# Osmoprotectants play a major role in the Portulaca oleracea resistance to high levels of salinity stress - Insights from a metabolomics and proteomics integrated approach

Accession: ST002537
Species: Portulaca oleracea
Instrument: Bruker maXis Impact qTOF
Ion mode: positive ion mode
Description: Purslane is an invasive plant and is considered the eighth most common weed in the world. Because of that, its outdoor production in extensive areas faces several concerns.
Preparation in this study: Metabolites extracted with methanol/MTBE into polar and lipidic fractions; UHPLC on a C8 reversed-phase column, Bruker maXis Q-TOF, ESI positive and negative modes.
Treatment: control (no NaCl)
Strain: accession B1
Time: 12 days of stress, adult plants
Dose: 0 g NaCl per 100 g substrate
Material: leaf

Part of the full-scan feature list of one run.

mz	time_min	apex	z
312.988	9.28	9.2e2	-
749.617	9.29	1.8e3	-
313.275	9.29	9.8e2	-
1050.820	9.29	8.6e2	1
797.916	9.29	8.0e2	-
809.578	9.30	1.0e3	-
768.761	9.30	8.8e2	-
785.658	9.30	8.0e2	-
354.285	9.31	9.9e2	-
549.408	9.32	1.3e3	-
438.380	9.32	8.0e2	-
838.600	9.32	1.0e3	2
739.205	9.32	9.4e2	-
855.624	9.33	9.0e2	3
751.537	9.33	8.2e2	-
300.896	9.34	1.3e3	-
888.574	9.34	9.2e2	-
762.602	9.36	9.1e2	-
299.260	9.36	8.4e2	-
727.580	9.38	9.9e2	-
681.506	9.40	1.1e3	-
397.272	9.41	9.8e2	-
768.764	9.41	9.8e2	-
1013.228	9.41	8.8e2	-
461.363	9.42	1.3e3	-
550.630	9.42	1.2e3	-
758.223	9.42	1.0e3	-
752.042	9.42	9.1e2	-
874.720	9.43	1.2e3	-
758.887	9.43	1.2e3	-
874.968	9.43	9.0e2	-
468.390	9.43	8.2e2	-
798.639	9.44	1.1e3	-
816.594	9.44	8.2e2	-
777.901	9.45	1.0e3	3
913.666	9.45	9.2e2	-
722.518	9.45	8.1e2	-
896.644	9.46	9.8e2	-
925.664	9.46	8.7e2	-
489.808	9.47	1.5e3	-
894.654	9.47	9.4e2	-
1012.727	9.48	8.5e2	-
897.145	9.49	9.4e2	-
1100.292	9.49	8.6e2	-
954.686	9.50	1.1e3	-
681.521	9.50	1.0e3	-
644.569	9.50	9.1e2	-
446.886	9.50	8.4e2	-
345.135	9.51	1.3e3	-
464.396	9.52	1.1e3	-
449.427	9.52	8.1e2	-
495.835	9.52	1.1e3	-
643.568	9.52	1.0e3	-
363.311	9.52	9.6e2	-
368.427	9.52	8.8e2	-
388.256	9.53	1.1e3	-
955.187	9.53	9.8e2	-
836.276	9.53	8.2e2	-
354.285	9.54	8.2e2	-
502.469	9.55	1.5e3	-
642.804	9.55	9.6e2	-
341.306	9.55	9.5e2	-
296.332	9.55	9.2e2	-
362.866	9.55	8.8e2	-
662.150	9.55	8.5e2	-
816.928	9.57	1.1e3	-
378.901	9.57	1.0e3	-
758.553	9.57	9.2e2	-
371.229	9.57	8.8e2	-
649.613	9.59	1.6e3	-
1041.749	9.60	8.4e2	-
359.318	9.61	9.9e2	-
781.061	9.61	8.5e2	-
406.330	9.61	8.2e2	-
669.539	9.62	1.9e3	1
739.540	9.62	1.3e3	-
867.622	9.62	9.2e2	-
654.567	9.62	9.0e2	-
891.691	9.62	8.8e2	-
379.015	9.62	8.6e2	-
327.080	9.62	8.4e2	-
722.518	9.62	8.4e2	2
653.565	9.64	1.2e3	-
664.467	9.65	9.6e2	-
739.872	9.65	8.3e2	-
653.565	9.66	1.2e3	-
700.844	9.66	1.1e3	-
522.600	9.66	8.6e2	-
955.187	9.67	1.0e3	-
809.580	9.67	9.4e2	-
623.032	9.67	8.6e2	-
526.432	9.69	1.5e3	-
360.324	9.69	8.8e2	-
923.511	9.70	1.8e3	-
720.192	9.70	1.2e3	-
856.682	9.70	1.0e3	1
925.664	9.71	1.1e3	2
353.267	9.71	1.1e3	-
325.203	9.71	9.6e2	-
908.539	9.72	1.3e3	-
797.581	9.72	1.2e3	-
780.558	9.72	9.4e2	-
924.514	9.72	1.3e3	1
699.597	9.72	1.3e3	-
888.566	9.72	9.0e2	-
368.428	9.72	8.6e2	-
954.687	9.72	8.6e2	-
778.569	9.73	1.0e3	-
397.272	9.73	1.0e3	-
1012.724	9.73	9.2e2	-
453.785	9.75	2.1e3	-
513.843	9.75	1.9e3	-
485.813	9.75	1.3e3	-
495.833	9.75	1.1e3	-
706.651	9.75	9.6e2	-
398.387	9.76	2.0e3	-
662.149	9.76	8.2e2	-
809.581	9.76	8.1e2	-
907.536	9.77	1.9e3	-
894.652	9.77	9.1e2	-
817.263	9.78	9.0e2	-
984.208	9.78	8.0e2	-
836.613	9.79	9.1e2	-
297.879	9.80	1.5e3	-
521.774	9.80	9.1e2	-
505.855	9.81	1.3e3	-
700.511	9.81	8.7e2	-
762.602	9.81	8.1e2	-
777.899	9.82	1.3e3	-
896.643	9.82	9.2e2	-
868.124	9.82	9.8e2	-
438.380	9.82	8.5e2	-
661.818	9.82	8.3e2	-
836.274	9.83	8.3e2	-
620.577	9.85	1.6e3	1
925.665	9.86	9.4e2	-
1100.290	9.86	8.7e2	-
913.665	9.87	9.3e2	-
297.879	9.87	8.9e2	-
406.329	9.88	1.3e3	-
855.625	9.88	1.1e3	-
299.260	9.88	8.2e2	-
308.195	9.89	1.2e3	-
716.570	9.89	1.1e3	-
345.136	9.90	1.4e3	-
509.850	9.90	1.1e3	-
482.406	9.90	1.1e3	-
739.205	9.90	9.8e2	-
550.630	9.91	8.5e2	-
797.245	9.91	8.2e2	-
839.102	9.92	9.4e2	-
526.433	9.93	1.1e3	-
894.318	9.93	9.6e2	-
817.264	9.93	8.5e2	-
661.813	9.93	8.4e2	-
524.865	9.93	8.2e2	-
367.113	9.95	8.5e2	-
971.707	9.95	8.0e2	-
722.515	9.96	9.6e2	2
899.731	9.96	1.3e3	-
300.896	9.96	1.1e3	-
913.664	9.96	1.0e3	-
308.194	9.96	9.4e2	-
778.233	9.98	1.3e3	-
838.601	9.98	1.0e3	-
797.916	9.99	1.0e3	-
984.207	9.99	9.4e2	-
752.037	10.00	8.1e2	-
371.229	10.01	8.5e2	-
341.308	10.01	8.4e2	-
751.537	10.02	1.3e3	-
797.247	10.02	8.6e2	-
351.249	10.02	8.2e2	-
781.059	10.03	8.4e2	-
589.520	10.04	1.1e3	-
1041.745	10.04	8.3e2	-
315.158	10.05	9.7e2	-
983.710	10.05	8.1e2	-
797.581	10.06	1.1e3	-
297.243	10.06	1.0e3	-
874.969	10.06	9.0e2	3
345.134	10.06	1.5e3	-
898.729	10.07	1.6e3	-
954.686	10.07	8.9e2	-
378.899	10.07	8.0e2	-
353.267	10.08	1.0e3	-
661.814	10.08	8.4e2	-
777.899	10.09	1.2e3	-
681.495	10.09	1.1e3	-
925.763	10.09	9.3e2	-
1013.229	10.11	9.9e2	-
433.333	10.11	8.2e2	-
803.576	10.11	8.7e2	-
984.209	10.12	8.1e2	-
721.532	10.13	1.1e3	-
758.553	10.13	9.5e2	-
987.779	10.13	9.4e2	-
894.316	10.13	9.0e2	-
354.285	10.13	8.5e2	-
778.234	10.14	1.3e3	-
